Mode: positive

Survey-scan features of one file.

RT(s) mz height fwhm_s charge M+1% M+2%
909 503.430 4.7e1 5 - - -
910 504.445 1.3e2 7 - - -
910 526.412 9.5e1 4 - - -
910 498.384 7.2e1 4 1 51 -
910 111.326 5.0e1 23 - - -
910 567.547 4.9e1 6 - - -
910 686.509 4.3e1 16 - - -
910 700.534 3.8e1 6 - - -
910 510.381 3.8e1 4 - - -
910 434.367 3.5e1 5 - - -
910 476.410 9.4e1 46 - - -
910 424.361 9.1e1 9 - - -
910 505.441 8.0e1 23 - - -
910 531.442 6.2e1 5 - - -
910 111.279 6.1e1 23 - - -
910 646.593 5.9e1 8 - - -
910 745.468 5.8e1 8 - - -
910 380.318 5.8e1 10 - - -
910 656.583 4.3e1 6 - - -
910 684.587 4.1e1 3 - - -
910 501.402 3.9e1 7 - - -
911 523.483 1.1e2 7 - - -
911 502.420 8.7e1 9 - - -
911 540.527 7.9e1 6 - - -
911 579.543 7.1e1 5 - - -
911 571.467 7.1e1 5 - - -
911 636.609 7.0e1 7 - - -
911 165.991 5.7e1 20 - - -
911 286.902 5.4e1 9 - - -
911 626.557 4.7e1 6 - - -
911 391.278 4.6e1 12 - - -
911 707.468 4.1e1 5 - - -
911 156.989 4.0e1 12 - - -
911 425.373 3.6e1 4 - - -
911 223.987 1.3e2 47 - - -
911 583.431 8.0e1 6 - - -
911 650.624 5.8e1 3 - - -
911 575.517 5.4e1 6 - - -
911 635.601 5.1e1 16 - - -
911 158.969 4.7e1 4 - - -
911 513.409 4.2e1 4 - - -
911 461.373 3.8e1 6 - - -
912 438.380 1.2e2 5 - - -
912 592.555 1.1e2 4 - - -
912 517.433 7.1e1 8 - - -
912 672.504 6.4e1 8 - - -
912 760.547 5.2e1 5 - - -
912 601.517 4.9e1 3 - - -
912 435.362 4.7e1 6 - - -
912 383.210 4.5e1 4 - - -
912 450.396 8.2e1 11 - - -
912 702.517 8.1e1 35 1 60 -
912 582.580 7.5e1 8 - - -
912 569.553 4.5e1 3 - - -
912 633.597 3.7e1 13 - - -
913 462.392 8.2e1 22 - - -
913 746.537 8.0e1 5 - - -
913 716.527 6.9e1 10 - - -
913 513.509 4.4e1 4 - - -
913 541.426 4.2e1 8 - - -
913 664.647 3.7e1 5 - - -
913 547.486 1.0e2 25 - - -
913 423.344 7.5e1 7 - - -
913 514.430 7.0e1 5 - - -
913 591.549 6.6e1 4 - - -
913 110.018 5.0e1 56 - - -
913 474.387 4.9e1 3 - - -
913 428.404 4.8e1 5 - - -
913 241.886 4.3e1 12 - - -
913 172.987 3.7e1 5 - - -
913 381.202 3.4e1 5 - - -
914 614.472 1.3e2 9 - - -
914 542.433 1.0e2 23 1 56 -
914 563.513 8.4e1 4 - - -
914 596.591 6.8e1 13 - - -
914 245.880 6.6e1 9 - - -
914 435.354 4.6e1 8 - - -
914 256.914 4.4e1 17 - - -
914 670.268 4.3e1 7 3 102 -
914 114.016 4.2e1 44 - - -
914 291.249 3.9e1 13 - - -
914 420.348 3.7e1 3 - - -
914 183.966 3.7e1 12 - - -
914 528.418 1.4e2 9 - - -
914 140.996 1.4e2 58 - - -
914 580.558 1.3e2 21 - - -
914 577.535 6.8e1 5 - - -
914 587.505 6.4e1 5 - - -
914 646.610 6.2e1 5 - - -
914 487.373 6.2e1 9 - - -
914 489.410 5.8e1 7 - - -
914 485.479 5.8e1 26 - - -
914 621.586 5.6e1 5 - - -
914 658.599 5.4e1 4 - - -
914 441.407 4.5e1 12 - - -
914 282.217 3.5e1 7 - - -
915 570.450 1.4e2 4 - - -
915 112.519 1.2e2 49 - - -
915 540.531 8.6e1 5 - - -
915 561.502 7.3e1 6 - - -
915 624.621 6.7e1 3 - - -
915 463.391 5.6e1 22 - - -
915 380.324 5.4e1 4 - - -
915 313.903 4.1e1 10 - - -
915 412.378 3.9e1 4 - - -
915 243.882 1.4e2 30 - - -
915 551.523 9.1e1 11 - - -
915 658.495 9.1e1 20 - - -
915 598.490 9.0e1 9 - - -
915 632.588 8.8e1 8 - - -
915 453.401 7.1e1 5 - - -
915 565.533 7.0e1 8 - - -
915 512.391 6.4e1 5 - - -
915 517.441 6.0e1 7 - - -
915 425.362 5.6e1 10 - - -
915 607.582 5.3e1 5 - - -
915 494.799 5.1e1 5 - - -
915 394.340 5.1e1 10 - - -
915 421.346 5.0e1 6 - - -
915 533.354 3.8e1 7 - - -
916 594.572 1.3e2 18 - - -
916 115.966 8.8e1 27 - - -
916 669.275 8.4e1 9 - - -
916 577.525 7.8e1 8 - - -
916 761.468 6.6e1 5 - - -
916 585.488 6.6e1 7 - - -
916 383.214 5.9e1 5 - - -
916 474.396 5.1e1 8 - - -
916 453.779 5.0e1 8 - - -
916 688.643 4.2e1 9 - - -
916 113.966 3.6e1 30 - - -
916 512.501 1.3e2 18 - - -
916 438.388 9.9e1 4 - - -
916 465.412 6.4e1 4 - - -
916 485.378 6.3e1 8 - - -
916 156.993 4.8e1 20 - - -
917 478.427 1.4e2 22 - - -
917 186.980 1.4e2 56 - - -
917 530.452 1.2e2 39 1 56 -
917 467.418 9.4e1 16 - - -
917 366.309 7.1e1 4 - - -
917 603.554 5.5e1 5 - - -
917 633.607 4.6e1 7 - - -
917 486.385 4.2e1 4 - - -
917 397.336 3.8e1 13 - - -
917 349.285 3.7e1 5 - - -
917 797.488 3.5e1 8 - - -
917 608.593 1.2e2 13 - - -
917 410.344 1.0e2 32 - - -
917 445.316 8.3e1 11 - - -
917 591.540 7.0e1 9 - - -
917 612.518 5.7e1 7 - - -
917 779.489 4.9e1 3 - - -
918 542.436 1.2e2 14 - - -
918 505.436 9.8e1 26 - - -
918 796.499 7.1e1 6 - - -
918 650.616 7.1e1 6 - - -
918 559.487 6.8e1 7 - - -
918 494.792 5.8e1 3 - - -
918 647.604 4.5e1 5 - - -
918 256.914 4.3e1 5 - - -
918 339.260 4.0e1 7 - - -
918 472.478 3.9e1 8 - - -
918 484.369 1.4e2 3 - - -
918 113.016 1.3e2 41 - - -
918 371.095 9.9e1 6 - - -
918 491.425 6.3e1 16 - - -
918 567.552 6.3e1 6 - - -
918 619.578 6.0e1 9 - - -
918 672.507 5.9e1 6 - - -
918 554.157 4.6e1 9 - - -
918 664.635 4.5e1 5 - - -
918 419.322 4.1e1 8 - - -
918 652.634 4.0e1 4 - - -
919 620.584 1.1e2 14 1 47 -
919 282.277 6.8e1 4 - - -
919 640.574 6.4e1 7 - - -
919 585.473 5.9e1 8 - - -
919 581.416 5.1e1 7 - - -
919 569.561 5.0e1 6 - - -
919 790.559 4.8e1 6 - - -
919 555.553 4.4e1 9 - - -
919 637.619 4.2e1 4 - - -
919 284.908 1.0e2 71 - - -
919 589.532 7.6e1 12 - - -
919 101.010 5.2e1 38 - - -
919 461.374 4.1e1 8 - - -
920 493.443 1.1e2 35 - - -
920 438.383 1.0e2 5 - - -
920 424.365 1.0e2 3 - - -
920 519.458 1.0e2 33 - - -
920 498.387 9.5e1 11 1 44 -
920 436.373 8.0e1 18 - - -
920 487.364 7.0e1 3 - - -
920 448.369 6.1e1 4 - - -
920 592.248 5.6e1 10 - - -
920 568.464 5.0e1 5 - - -
920 676.640 4.6e1 5 - - -
920 678.224 4.6e1 5 - - -
920 459.343 4.6e1 6 - - -
